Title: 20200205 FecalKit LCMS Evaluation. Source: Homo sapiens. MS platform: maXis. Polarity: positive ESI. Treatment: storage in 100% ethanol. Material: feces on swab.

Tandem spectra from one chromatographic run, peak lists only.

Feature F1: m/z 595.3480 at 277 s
124.0497 : 3.89%
180.0815 : 100.00%
181.0846 : 10.44%
303.1588 : 61.47%
304.1621 : 13.16%
305.1739 : 25.63%
306.1760 : 4.22%
345.1708 : 5.73%
470.2609 : 10.69%
471.2635 : 3.35%
595.3486 : 27.05%

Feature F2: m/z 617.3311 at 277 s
180.0824 : 16.36%
202.0651 : 39.38%
203.0681 : 6.08%
226.8979 : 5.89%
227.9103 : 7.78%
229.9076 : 5.86%
245.9232 : 5.29%
274.9181 : 5.73%
289.9265 : 6.76%
313.1419 : 55.03%
314.1446 : 12.08%
315.1576 : 24.16%
316.1593 : 6.19%
325.1414 : 24.32%
326.1460 : 7.75%
327.1631 : 5.45%
331.9424 : 5.40%
393.9624 : 7.94%
475.9930 : 6.03%
540.0029 : 16.71%
615.3158 : 7.42%
617.3315 : 100.00%

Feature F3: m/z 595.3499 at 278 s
124.0504 : 2.75%
180.0815 : 100.00%
181.0855 : 11.94%
303.1586 : 68.31%
304.1609 : 14.10%
305.1743 : 29.93%
306.1777 : 4.85%
345.1708 : 5.20%
470.2621 : 10.89%
471.2652 : 3.34%
595.3486 : 25.95%

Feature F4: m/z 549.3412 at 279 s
120.0545 : 2.98%
126.0642 : 2.20%
132.0557 : 4.48%
134.0707 : 10.90%
168.0856 : 2.43%
180.0815 : 100.00%
181.0829 : 7.30%
182.0899 : 2.27%
239.1462 : 2.02%
253.1259 : 2.09%
255.1334 : 2.09%
257.1499 : 48.80%
258.1538 : 8.42%
299.1262 : 2.27%
299.1657 : 2.36%
300.1733 : 3.47%
305.1741 : 32.30%
306.1816 : 3.33%
422.2442 : 2.27%
424.2565 : 2.20%
547.3619 : 7.00%
549.3401 : 17.24%

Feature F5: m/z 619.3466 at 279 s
148.0496 : 11.42%
180.0818 : 33.23%
181.0840 : 3.07%
202.0656 : 50.20%
203.0686 : 4.65%
206.0303 : 5.44%
305.1745 : 6.54%
306.1787 : 1.91%
315.1569 : 80.62%
316.1598 : 15.41%
327.1578 : 20.92%
328.1604 : 4.28%
331.1220 : 8.04%
332.1262 : 2.01%
349.1343 : 6.19%
367.1439 : 2.24%
393.9636 : 1.75%
456.2099 : 2.43%
510.2244 : 2.04%
540.0018 : 3.14%
617.3335 : 3.75%
619.3469 : 100.00%

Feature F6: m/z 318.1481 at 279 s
80.0171 : 2.62%
120.0539 : 5.43%
121.0619 : 6.18%
126.0669 : 3.85%
134.0025 : 2.11%
138.0673 : 6.19%
160.0205 : 2.08%
180.0817 : 100.00%
181.0851 : 13.57%
188.0185 : 3.61%
204.0140 : 6.52%
206.0312 : 43.55%
207.0338 : 3.61%
222.0273 : 2.20%
224.0426 : 21.81%
240.0386 : 2.50%
242.0545 : 7.68%
305.1723 : 2.62%

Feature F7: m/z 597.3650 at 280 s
120.0543 : 2.69%
126.0656 : 3.83%
138.0668 : 3.29%
162.0691 : 2.11%
180.0821 : 100.00%
181.0849 : 23.86%
182.0871 : 2.06%
305.1754 : 44.68%
306.1779 : 16.41%
597.3649 : 21.41%

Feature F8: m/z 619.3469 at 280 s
148.0501 : 12.48%
180.0816 : 46.31%
181.0853 : 6.01%
202.0655 : 47.92%
203.0699 : 5.97%
206.0305 : 7.81%
305.1748 : 11.66%
306.1782 : 2.48%
315.1567 : 75.93%
316.1599 : 14.56%
327.1571 : 20.57%
328.1620 : 3.97%
331.1231 : 10.90%
332.1244 : 2.18%
349.1335 : 7.70%
367.1454 : 2.55%
456.2134 : 3.12%
510.2247 : 3.52%
597.3646 : 2.17%
619.3478 : 100.00%

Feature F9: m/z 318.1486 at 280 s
80.0173 : 3.33%
83.0532 : 2.27%
120.0552 : 5.73%
121.0603 : 3.08%
126.0646 : 3.56%
134.0019 : 2.88%
138.0665 : 4.95%
160.0210 : 3.20%
162.0378 : 2.25%
162.0695 : 2.91%
180.0817 : 100.00%
181.0861 : 12.21%
188.0189 : 5.82%
204.0137 : 8.79%
206.0311 : 44.43%
207.0324 : 4.32%
210.0243 : 2.54%
222.0261 : 3.43%
224.0433 : 19.67%
242.0550 : 2.88%
305.1777 : 3.00%
318.1439 : 2.89%

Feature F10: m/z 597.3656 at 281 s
120.0543 : 2.96%
126.0656 : 4.25%
138.0668 : 3.94%
162.0691 : 2.03%
180.0822 : 100.00%
181.0849 : 28.03%
182.0875 : 2.57%
305.1752 : 43.26%
306.1780 : 19.82%
597.3651 : 23.40%

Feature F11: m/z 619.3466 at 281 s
148.0500 : 12.96%
180.0818 : 55.27%
181.0853 : 6.43%
202.0654 : 55.76%
203.0688 : 6.03%
206.0301 : 8.64%
224.0427 : 2.20%
305.1744 : 9.83%
306.1789 : 1.87%
315.1571 : 92.92%
316.1598 : 16.92%
317.1638 : 2.66%
327.1578 : 23.55%
328.1595 : 4.50%
331.1226 : 14.29%
332.1254 : 2.30%
349.1346 : 8.78%
367.1463 : 4.28%
456.2111 : 3.25%
510.2238 : 4.90%
511.2278 : 2.23%
619.3473 : 100.00%

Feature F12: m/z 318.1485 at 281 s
80.0184 : 4.48%
120.0541 : 2.79%
121.0617 : 3.09%
126.0670 : 3.26%
138.0664 : 4.97%
160.0206 : 4.46%
162.0377 : 3.67%
180.0816 : 100.00%
181.0843 : 12.50%
188.0180 : 5.08%
204.0147 : 4.39%
206.0308 : 40.87%
207.0312 : 3.43%
224.0420 : 14.84%
225.0502 : 2.20%
242.0551 : 4.33%
305.1758 : 4.46%
318.1472 : 2.65%

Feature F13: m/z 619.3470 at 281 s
148.0494 : 7.75%
180.0818 : 37.87%
181.0848 : 4.21%
202.0656 : 33.57%
203.0685 : 4.24%
206.0307 : 4.52%
224.0435 : 1.51%
305.1750 : 10.06%
306.1779 : 2.26%
315.1572 : 58.54%
316.1602 : 10.42%
317.1606 : 1.59%
327.1575 : 16.93%
328.1603 : 2.80%
331.1219 : 8.45%
332.1272 : 1.48%
349.1341 : 4.89%
367.1444 : 1.55%
456.2156 : 1.59%
510.2239 : 2.90%
597.3657 : 2.00%
619.3471 : 100.00%

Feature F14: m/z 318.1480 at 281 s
80.0173 : 3.82%
83.0546 : 3.82%
120.0530 : 3.65%
121.0631 : 3.26%
126.0652 : 3.46%
134.0049 : 2.27%
138.0670 : 4.03%
162.0389 : 2.38%
162.0667 : 2.24%
178.0342 : 2.04%
180.0819 : 100.00%
181.0861 : 9.74%
188.0201 : 4.13%
204.0133 : 3.86%
206.0311 : 33.23%
222.0269 : 3.04%
224.0426 : 15.23%
242.0547 : 3.12%

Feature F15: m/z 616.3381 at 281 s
148.0500 : 15.25%
180.0817 : 71.83%
181.0853 : 7.45%
202.0654 : 64.16%
203.0692 : 5.15%
206.0305 : 10.80%
224.0418 : 2.84%
305.1744 : 18.76%
306.1777 : 2.65%
315.1567 : 100.00%
316.1598 : 11.71%
327.1575 : 27.39%
328.1602 : 3.93%
331.1229 : 17.81%
332.1265 : 2.68%
349.1343 : 12.35%
350.1366 : 2.51%
367.1461 : 4.50%
456.2126 : 4.43%
510.2253 : 6.67%
597.3656 : 3.64%

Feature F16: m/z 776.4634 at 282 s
180.0816 : 65.87%
181.0850 : 8.64%
303.1585 : 6.51%
305.1752 : 20.28%
306.1776 : 4.49%
359.1868 : 30.49%
360.1915 : 6.12%
472.2747 : 2.99%
484.2765 : 100.00%
485.2798 : 32.50%
486.2820 : 3.08%
776.4637 : 9.64%

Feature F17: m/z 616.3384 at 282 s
148.0498 : 16.64%
180.0817 : 46.04%
181.0845 : 4.75%
202.0656 : 66.80%
203.0692 : 4.70%
206.0300 : 9.28%
305.1758 : 14.07%
306.1783 : 2.46%
315.1567 : 100.00%
316.1600 : 13.59%
327.1579 : 31.27%
328.1599 : 2.82%
331.1217 : 12.49%
332.1247 : 2.16%
349.1329 : 10.38%
350.1364 : 2.18%
367.1435 : 3.06%
456.2121 : 2.79%
510.2257 : 4.60%
597.3640 : 2.85%

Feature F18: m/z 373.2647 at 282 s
79.0237 : 3.26%
107.0592 : 4.24%
119.0583 : 3.20%
131.0592 : 3.53%
133.0761 : 3.11%
135.0931 : 4.16%
145.0770 : 4.39%
147.0928 : 8.01%
149.1111 : 2.99%
159.0953 : 8.94%
161.1107 : 8.04%
168.0796 : 3.17%
199.1298 : 3.50%
211.1261 : 3.20%
213.1467 : 5.17%
227.1605 : 4.99%
241.1767 : 3.14%
247.1512 : 5.53%
355.2529 : 100.00%
356.2585 : 27.78%
357.2680 : 12.47%
373.2644 : 61.52%

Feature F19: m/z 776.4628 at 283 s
126.0660 : 2.02%
180.0814 : 72.07%
181.0852 : 6.96%
303.1576 : 5.19%
305.1736 : 21.44%
306.1772 : 4.47%
359.1865 : 26.98%
360.1901 : 6.22%
472.2752 : 2.53%
484.2771 : 100.00%
485.2790 : 30.57%
486.2833 : 3.82%
776.4621 : 10.41%

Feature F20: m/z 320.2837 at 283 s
80.0172 : 4.87%
83.0538 : 1.04%
121.0600 : 0.75%
137.0347 : 0.84%
163.0555 : 0.51%
180.0820 : 10.30%
181.0834 : 1.65%
204.0136 : 0.93%
206.0285 : 3.73%
224.0418 : 1.03%
320.2837 : 100.00%

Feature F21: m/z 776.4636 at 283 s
180.0811 : 69.58%
181.0852 : 9.53%
303.1570 : 4.79%
305.1738 : 15.49%
306.1784 : 3.06%
359.1867 : 33.98%
360.1904 : 8.71%
472.2756 : 2.25%
484.2767 : 100.00%
485.2790 : 31.62%
486.2809 : 5.80%
776.4622 : 8.80%

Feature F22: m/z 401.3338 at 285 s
79.0224 : 7.94%
83.0536 : 10.42%
95.0555 : 12.78%
107.0569 : 7.82%
109.0716 : 9.43%
147.0966 : 10.67%
162.1108 : 10.67%
171.0958 : 17.25%
173.1149 : 15.76%
175.1270 : 8.81%
189.1412 : 14.27%
201.1535 : 8.31%
203.1595 : 11.16%
215.1648 : 14.64%
239.1827 : 9.43%
243.1946 : 10.67%
257.2116 : 8.06%
281.2144 : 8.06%
323.2746 : 9.31%
383.3200 : 17.99%
384.3203 : 11.41%
401.3361 : 100.00%

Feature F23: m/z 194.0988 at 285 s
81.0381 : 3.47%
90.9433 : 2.49%
110.9668 : 3.63%
129.0363 : 2.94%
130.9776 : 2.64%
134.0357 : 6.49%
134.0580 : 2.57%
135.0201 : 9.97%
137.0333 : 2.64%
139.0354 : 3.32%
145.0112 : 3.47%
148.0500 : 2.94%
151.0398 : 19.79%
166.0645 : 25.00%
169.9423 : 3.02%
170.9967 : 2.72%
179.0413 : 2.49%
179.0743 : 19.86%
181.0425 : 3.40%
194.0986 : 100.00%

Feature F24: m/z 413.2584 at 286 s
148.0982 : 2.06%
149.0761 : 1.48%
161.1102 : 2.35%
165.1106 : 2.48%
175.1281 : 2.09%
180.0800 : 2.87%
181.0921 : 1.97%
195.1252 : 1.45%
247.1526 : 1.93%
249.1729 : 3.06%
253.1345 : 2.29%
266.2722 : 3.51%
271.2183 : 1.90%
332.1865 : 1.68%
339.2416 : 1.68%
357.2744 : 5.41%
358.2699 : 2.00%
394.2921 : 2.00%
395.2878 : 1.87%
403.1459 : 1.48%
411.2600 : 4.41%
413.2595 : 100.00%

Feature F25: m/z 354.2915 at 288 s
79.0222 : 2.58%
81.0378 : 2.53%
95.0569 : 3.89%
97.0734 : 2.48%
107.0568 : 2.82%
109.0723 : 2.35%
121.0738 : 3.16%
135.0915 : 4.75%
137.1062 : 2.80%
215.1622 : 2.09%
219.1938 : 2.11%
236.2208 : 100.00%
237.2253 : 16.71%
336.2788 : 10.60%
337.2834 : 3.84%
354.2900 : 12.50%

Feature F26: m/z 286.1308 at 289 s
84.0492 : 1.31%
112.0470 : 1.68%
115.0268 : 6.22%
135.0189 : 10.66%
143.0244 : 8.92%
159.0212 : 1.53%
171.0220 : 6.25%
172.0270 : 1.06%
173.0387 : 3.63%
201.0363 : 48.75%
202.0394 : 6.56%
286.1316 : 100.00%

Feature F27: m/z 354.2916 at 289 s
81.0391 : 4.89%
93.0391 : 2.35%
95.0558 : 6.48%
109.0738 : 2.67%
121.0752 : 3.25%
123.0902 : 2.08%
135.0932 : 6.61%
140.1184 : 3.20%
149.1095 : 2.41%
219.1916 : 2.06%
236.2220 : 100.00%
237.2250 : 10.55%
336.2824 : 6.30%
354.2937 : 13.99%

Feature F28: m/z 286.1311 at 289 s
86.0647 : 2.02%
112.0471 : 1.38%
115.0269 : 6.34%
135.0199 : 13.06%
136.0228 : 1.38%
143.0255 : 5.58%
144.0294 : 1.06%
151.0762 : 2.00%
159.0216 : 1.26%
171.0231 : 7.39%
173.0378 : 1.92%
201.0364 : 51.07%
202.0401 : 6.59%
254.1402 : 1.16%
286.1316 : 100.00%

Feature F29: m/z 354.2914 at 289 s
79.0216 : 2.58%
83.0544 : 2.13%
95.0554 : 4.23%
121.0751 : 2.49%
135.0920 : 5.72%
137.1103 : 3.64%
236.2216 : 100.00%
237.2244 : 16.05%
336.2800 : 8.18%
337.2948 : 2.04%
354.2933 : 13.84%

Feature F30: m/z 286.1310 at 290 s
86.0649 : 1.45%
95.0559 : 1.26%
112.0501 : 1.82%
115.0270 : 5.90%
116.0272 : 1.02%
135.0195 : 9.13%
143.0260 : 5.35%
159.0225 : 2.25%
171.0231 : 5.08%
172.0251 : 0.95%
173.0340 : 1.06%
201.0360 : 41.70%
202.0391 : 5.20%
213.1586 : 1.01%
235.1178 : 1.44%
244.1219 : 0.88%
251.1058 : 0.89%
253.1310 : 1.80%
262.1300 : 1.02%
263.1448 : 1.09%
277.1419 : 1.10%
286.1302 : 100.00%

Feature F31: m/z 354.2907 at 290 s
81.0381 : 3.93%
93.0418 : 3.21%
95.0562 : 3.00%
101.0310 : 2.44%
109.0728 : 2.92%
121.0763 : 3.95%
123.0910 : 3.59%
135.0904 : 2.52%
140.1180 : 3.49%
236.2213 : 100.00%
237.2254 : 15.33%
336.2787 : 4.93%
337.2815 : 2.25%
354.2930 : 21.85%

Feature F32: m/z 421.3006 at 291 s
81.0417 : 5.57%
93.0401 : 9.00%
114.0641 : 11.42%
121.0748 : 5.57%
123.0873 : 5.43%
129.0432 : 7.85%
131.0903 : 5.50%
135.0592 : 6.14%
147.0594 : 8.78%
151.0527 : 6.35%
161.0755 : 5.14%
163.0518 : 4.85%
175.0495 : 6.28%
175.0904 : 9.92%
383.3251 : 5.64%
385.3014 : 6.14%
403.2340 : 5.07%
403.2903 : 100.00%
404.2918 : 17.63%
405.3008 : 9.92%
419.2393 : 5.00%
421.3056 : 7.28%

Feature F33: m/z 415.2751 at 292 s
95.0547 : 1.35%
133.0769 : 2.20%
147.0932 : 4.01%
159.0968 : 1.33%
161.1092 : 2.42%
163.0885 : 1.10%
167.0812 : 1.10%
175.1267 : 1.88%
201.1483 : 1.88%
215.1590 : 1.29%
229.1813 : 1.46%
249.1698 : 1.12%
261.1704 : 1.91%
263.1837 : 1.77%
266.2719 : 2.91%
339.2610 : 2.41%
357.2692 : 26.90%
358.2721 : 11.75%
375.2756 : 1.99%
397.2702 : 1.46%
413.2259 : 1.63%
415.2752 : 100.00%

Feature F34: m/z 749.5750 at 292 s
135.0934 : 2.03%
147.0936 : 2.77%
161.1106 : 2.55%
175.1265 : 2.76%
195.1188 : 3.03%
201.1431 : 2.65%
215.1629 : 3.09%
229.1786 : 2.67%
236.2212 : 3.41%
243.1949 : 2.40%
261.1716 : 3.95%
321.2475 : 2.20%
339.2578 : 6.01%
357.2703 : 100.00%
358.2740 : 27.25%
359.2794 : 3.07%
375.2820 : 13.89%
376.2847 : 4.69%

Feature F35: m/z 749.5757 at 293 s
135.0930 : 3.57%
147.0940 : 5.27%
149.1075 : 3.31%
161.1089 : 2.31%
175.1247 : 3.10%
189.1441 : 2.69%
195.1194 : 2.13%
201.1456 : 2.35%
236.2214 : 3.43%
243.1944 : 3.93%
339.2617 : 5.27%
340.2637 : 2.10%
354.2892 : 4.01%
357.2693 : 100.00%
358.2764 : 20.42%
359.2766 : 3.06%
375.2798 : 12.84%
376.2832 : 2.98%

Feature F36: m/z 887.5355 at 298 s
166.0648 : 11.82%
168.0792 : 6.53%
180.0816 : 100.00%
260.1551 : 6.20%
287.1637 : 10.91%
289.1549 : 6.12%
303.1575 : 29.10%
305.1757 : 36.11%
331.1530 : 5.70%
345.1696 : 47.27%
346.1786 : 15.62%
430.2645 : 77.69%
431.2694 : 35.69%
432.2788 : 7.03%
470.2601 : 60.89%
471.2653 : 32.32%
581.3314 : 7.44%
593.3295 : 7.44%
595.3451 : 81.49%
596.3480 : 36.11%
597.3560 : 14.05%
887.5225 : 9.42%

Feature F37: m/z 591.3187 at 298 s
134.0720 : 18.30%
166.0623 : 8.39%
180.0811 : 88.33%
199.1035 : 8.39%
214.0941 : 8.17%
243.1349 : 32.57%
255.1327 : 8.06%
257.1493 : 100.00%
258.1585 : 14.71%
286.0596 : 11.44%
287.0583 : 8.17%
288.0757 : 8.28%
345.1713 : 10.46%
347.1512 : 59.28%
348.1509 : 12.52%
422.2390 : 20.80%
423.2468 : 7.62%
470.2604 : 24.18%
588.3063 : 8.06%
589.3210 : 11.22%
589.3627 : 16.44%
591.3124 : 38.23%

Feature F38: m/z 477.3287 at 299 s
107.0582 : 2.81%
109.0752 : 2.85%
119.0617 : 1.35%
123.0285 : 2.21%
141.0415 : 39.75%
142.0442 : 1.94%
147.0916 : 1.42%
161.0740 : 1.58%
180.0683 : 1.58%
206.0860 : 1.50%
222.1445 : 1.33%
343.2211 : 1.62%
417.3020 : 7.51%
418.3144 : 1.71%
450.2564 : 1.35%
456.2688 : 1.35%
459.3132 : 1.81%
460.3225 : 2.21%
461.3201 : 1.37%
474.3188 : 2.83%
475.3077 : 2.21%
477.3280 : 100.00%

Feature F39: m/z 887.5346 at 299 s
166.0632 : 18.40%
180.0807 : 89.60%
181.0842 : 15.09%
196.0938 : 9.84%
288.1756 : 7.82%
303.1586 : 34.77%
304.1620 : 15.45%
305.1739 : 40.75%
306.1860 : 7.64%
345.1692 : 65.97%
346.1768 : 8.47%
428.2464 : 9.66%
430.2663 : 100.00%
431.2673 : 19.78%
470.2584 : 65.87%
471.2650 : 16.10%
472.2668 : 10.21%
593.3414 : 8.56%
595.3445 : 76.81%
596.3562 : 37.82%
597.3514 : 12.33%
887.5305 : 16.00%

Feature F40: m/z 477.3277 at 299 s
107.0555 : 1.33%
109.0749 : 1.86%
119.0601 : 2.41%
123.0280 : 2.78%
133.0768 : 1.40%
141.0423 : 38.96%
142.0461 : 2.14%
143.0483 : 1.60%
147.0933 : 1.82%
255.1914 : 1.53%
417.3090 : 8.09%
418.3132 : 1.84%
422.2739 : 1.25%
424.3232 : 1.64%
441.2994 : 2.23%
443.3485 : 1.25%
459.3075 : 2.17%
460.3170 : 1.97%
461.3225 : 4.18%
475.2628 : 2.63%
475.2970 : 4.36%
477.3277 : 100.00%

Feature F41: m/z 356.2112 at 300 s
83.0210 : 5.70%
95.0539 : 10.31%
109.0721 : 15.89%
133.0731 : 5.70%
147.0935 : 9.71%
150.0744 : 5.95%
152.9832 : 5.58%
161.0388 : 5.83%
175.1247 : 10.07%
189.1436 : 9.71%
201.1461 : 10.56%
202.1499 : 5.95%
203.1299 : 5.83%
207.1202 : 6.56%
213.1468 : 5.70%
215.1591 : 16.63%
223.1485 : 7.53%
236.2172 : 7.65%
247.1542 : 8.74%
305.0937 : 6.56%
339.2644 : 11.65%
356.2117 : 100.00%

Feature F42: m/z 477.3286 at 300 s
81.0396 : 2.06%
86.0678 : 1.73%
105.0403 : 2.44%
123.0298 : 3.58%
140.0434 : 1.92%
141.0412 : 60.69%
142.0433 : 3.71%
147.0944 : 1.76%
167.0837 : 1.73%
175.1327 : 1.79%
201.1451 : 1.79%
218.1369 : 1.87%
309.1273 : 1.82%
417.3007 : 10.85%
418.3074 : 3.09%
419.3076 : 3.52%
425.2981 : 5.94%
460.3099 : 2.03%
461.3388 : 1.82%
474.3167 : 3.63%
475.3108 : 3.39%
477.3284 : 100.00%

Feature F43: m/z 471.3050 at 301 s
109.0720 : 7.48%
111.0520 : 3.96%
121.0401 : 4.62%
141.0385 : 3.58%
145.0790 : 6.00%
147.0923 : 5.78%
159.0923 : 3.36%
161.1147 : 5.39%
163.0555 : 3.58%
203.1535 : 3.63%
205.1429 : 3.41%
262.1006 : 3.63%
277.2107 : 4.18%
281.1902 : 3.52%
295.1483 : 4.40%
301.1966 : 4.46%
413.2450 : 3.63%
415.2836 : 4.68%
468.3595 : 5.73%
469.2813 : 4.02%
469.3182 : 3.41%
471.3051 : 100.00%

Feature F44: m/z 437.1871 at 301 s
117.0413 : 2.15%
197.1142 : 2.29%
217.1760 : 3.48%
223.1183 : 2.38%
225.1010 : 2.10%
257.2079 : 2.29%
273.2097 : 3.10%
279.1890 : 2.34%
309.2405 : 2.82%
333.2383 : 4.63%
338.2200 : 3.72%
357.2343 : 2.62%
358.2350 : 3.86%
376.2462 : 3.63%
404.3052 : 2.19%
405.0024 : 2.10%
417.3038 : 10.97%
418.3051 : 5.82%
435.2066 : 2.58%
435.2657 : 76.17%
435.3607 : 2.34%
437.1869 : 100.00%

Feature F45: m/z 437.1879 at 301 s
128.0807 : 1.93%
139.0471 : 1.49%
143.0497 : 1.02%
147.0560 : 1.69%
157.0772 : 1.44%
163.0532 : 1.31%
173.1077 : 1.29%
180.0815 : 1.13%
189.1055 : 1.87%
257.1767 : 1.18%
305.0932 : 1.07%
333.2354 : 1.09%
353.0846 : 1.18%
375.2397 : 1.49%
401.3253 : 1.02%
408.1671 : 0.96%
417.3058 : 10.74%
418.3062 : 3.52%
419.3238 : 1.04%
435.2657 : 25.10%
435.3111 : 2.82%
437.1877 : 100.00%

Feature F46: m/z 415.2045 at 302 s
91.0241 : 2.26%
107.0578 : 3.40%
119.0589 : 100.00%
120.0620 : 7.90%
129.0279 : 2.42%
135.0551 : 14.79%
147.0413 : 2.47%
159.0952 : 3.49%
379.2972 : 2.73%
381.3077 : 2.56%
395.2866 : 4.03%
396.2971 : 2.14%
399.3189 : 2.17%
413.2613 : 3.59%
413.2918 : 3.68%

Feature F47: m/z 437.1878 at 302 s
115.0337 : 0.87%
119.0593 : 1.34%
128.0793 : 0.83%
135.0555 : 0.89%
137.0358 : 0.83%
145.0786 : 0.94%
189.1446 : 0.91%
193.0381 : 1.05%
253.1381 : 0.80%
255.2030 : 0.97%
257.2143 : 0.82%
297.2309 : 1.03%
303.1055 : 1.71%
304.1113 : 0.83%
357.2349 : 0.78%
376.2448 : 0.91%
399.3177 : 0.99%
417.2661 : 0.75%
417.3057 : 3.47%
418.3090 : 2.38%
435.2660 : 15.32%
437.1872 : 100.00%

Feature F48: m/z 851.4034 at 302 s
180.0829 : 2.22%
217.1104 : 2.03%
249.7505 : 2.26%
271.1323 : 2.42%
413.1998 : 2.03%
415.2069 : 2.53%
433.2503 : 12.77%
434.2557 : 5.14%
434.3210 : 2.42%
435.2686 : 12.47%
437.1866 : 100.00%
437.2866 : 4.30%
438.1907 : 24.74%
439.1982 : 8.44%
439.2918 : 2.95%
458.3043 : 3.22%
499.3450 : 2.26%
548.6433 : 2.03%
761.3422 : 2.11%
849.4703 : 2.22%

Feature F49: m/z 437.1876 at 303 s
83.0553 : 1.27%
95.0559 : 1.47%
129.0440 : 2.01%
149.0712 : 1.43%
175.0559 : 1.73%
215.1626 : 1.23%
245.1408 : 1.11%
255.1967 : 2.55%
269.1303 : 1.15%
297.2256 : 1.07%
302.1956 : 1.07%
303.1054 : 2.17%
308.0438 : 1.33%
313.2524 : 1.19%
375.2471 : 1.41%
417.3057 : 3.50%
418.3052 : 1.09%
419.2365 : 1.17%
434.2563 : 1.99%
435.2649 : 16.92%
435.3268 : 2.19%
437.1878 : 100.00%

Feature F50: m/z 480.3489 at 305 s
109.0735 : 7.47%
126.0300 : 4.81%
141.0422 : 8.75%
149.0728 : 7.24%
150.0761 : 5.56%
168.0503 : 4.63%
188.0701 : 8.51%
204.0679 : 9.27%
206.0824 : 40.41%
207.0901 : 7.24%
265.2569 : 4.86%
279.2166 : 4.86%
324.2735 : 10.66%
342.2905 : 8.63%
409.2962 : 4.57%
426.3176 : 9.90%
444.3228 : 15.11%
462.3350 : 53.71%
463.3394 : 19.80%
477.3342 : 7.82%
478.3388 : 10.54%
480.3494 : 100.00%

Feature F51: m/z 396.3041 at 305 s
81.0395 : 3.27%
95.0557 : 2.70%
121.0769 : 3.83%
123.0909 : 2.48%
135.0914 : 5.23%
149.1086 : 2.48%
219.1901 : 2.11%
236.2209 : 100.00%
237.2245 : 13.56%
378.2951 : 6.33%
396.3015 : 39.40%

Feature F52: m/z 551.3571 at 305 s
83.0550 : 2.91%
120.0541 : 2.98%
126.0660 : 2.11%
136.0869 : 42.33%
137.0906 : 4.81%
138.0648 : 3.34%
180.0813 : 100.00%
181.0856 : 10.74%
259.1666 : 32.15%
260.1673 : 9.76%
299.1619 : 2.24%
300.1737 : 2.11%
303.1567 : 4.66%
304.1658 : 2.04%
305.1722 : 31.40%
306.1747 : 5.34%
548.3618 : 2.36%
551.3548 : 5.38%

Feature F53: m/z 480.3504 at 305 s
109.0709 : 4.46%
126.0299 : 3.97%
144.0404 : 4.84%
149.0720 : 4.30%
159.0952 : 7.61%
170.0604 : 5.22%
206.0827 : 37.74%
207.0876 : 5.22%
264.2553 : 4.46%
265.2423 : 4.03%
282.2625 : 4.62%
324.2782 : 5.11%
342.2867 : 10.22%
426.3143 : 8.26%
443.3051 : 4.30%
444.3250 : 21.09%
445.3297 : 7.18%
462.3380 : 69.09%
463.3379 : 27.25%
477.3284 : 11.80%
478.3311 : 5.98%
480.3502 : 100.00%

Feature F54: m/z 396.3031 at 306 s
81.0388 : 3.34%
95.0567 : 3.48%
121.0753 : 3.18%
123.0905 : 2.60%
135.0923 : 3.02%
236.2208 : 100.00%
237.2247 : 13.76%
378.2921 : 4.67%
396.3039 : 23.78%

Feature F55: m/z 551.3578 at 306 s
126.0665 : 5.97%
133.0775 : 2.72%
136.0875 : 23.61%
138.0670 : 5.12%
140.0438 : 2.09%
159.0920 : 2.44%
180.0812 : 100.00%
181.0862 : 12.96%
259.1667 : 36.72%
260.1675 : 4.46%
301.1789 : 2.06%
303.1581 : 5.03%
305.1764 : 41.26%
306.1753 : 8.62%
461.2976 : 3.56%
531.3563 : 3.31%
549.3368 : 5.72%
551.3564 : 8.50%

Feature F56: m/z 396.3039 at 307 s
81.0378 : 2.34%
95.0555 : 2.85%
121.0736 : 2.64%
149.1077 : 2.15%
219.1940 : 2.39%
236.2214 : 100.00%
237.2248 : 19.19%
378.2907 : 5.00%
396.3041 : 28.81%

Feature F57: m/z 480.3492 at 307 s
86.0296 : 6.29%
186.0588 : 2.99%
205.0798 : 3.13%
206.0836 : 24.72%
207.0879 : 2.78%
207.1127 : 2.78%
256.2496 : 2.78%
318.2894 : 2.71%
324.2819 : 4.78%
342.2911 : 7.77%
384.2997 : 2.85%
426.3118 : 6.47%
427.3155 : 3.34%
444.3243 : 17.26%
445.3326 : 2.78%
461.3224 : 4.82%
462.2637 : 2.81%
462.3386 : 60.60%
463.3417 : 11.25%
464.3437 : 2.78%
477.3373 : 6.71%
480.3506 : 100.00%

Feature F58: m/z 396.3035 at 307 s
81.0390 : 2.64%
95.0557 : 2.60%
121.0750 : 2.73%
135.0918 : 2.75%
236.2215 : 100.00%
237.2252 : 13.76%
378.2921 : 5.41%
396.3039 : 25.73%

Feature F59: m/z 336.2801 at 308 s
81.0379 : 5.40%
83.0173 : 10.79%
99.0249 : 2.01%
109.0741 : 2.55%
117.0422 : 2.43%
121.0746 : 5.77%
133.0730 : 2.22%
135.0935 : 2.30%
154.0167 : 2.38%
156.0534 : 3.01%
183.0983 : 2.05%
195.1075 : 4.18%
235.1236 : 2.38%
236.2197 : 10.91%
237.2259 : 2.34%
269.1987 : 2.05%
277.2482 : 2.09%
278.2365 : 5.98%
301.2350 : 2.13%
318.2618 : 3.47%
334.2646 : 4.77%
336.2806 : 100.00%

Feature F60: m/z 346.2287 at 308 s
93.0403 : 4.11%
107.0158 : 6.54%
107.0564 : 5.42%
123.0177 : 41.19%
123.0915 : 8.22%
124.0185 : 7.47%
133.0784 : 7.56%
139.0601 : 4.11%
148.0885 : 4.86%
149.0359 : 10.46%
161.0445 : 5.88%
162.1163 : 4.11%
192.0954 : 4.57%
193.0318 : 9.99%
247.9024 : 4.57%
263.0926 : 4.20%
273.1354 : 5.69%
281.1863 : 5.69%
287.1172 : 4.11%
320.1528 : 6.07%
333.1255 : 4.20%
346.2278 : 100.00%
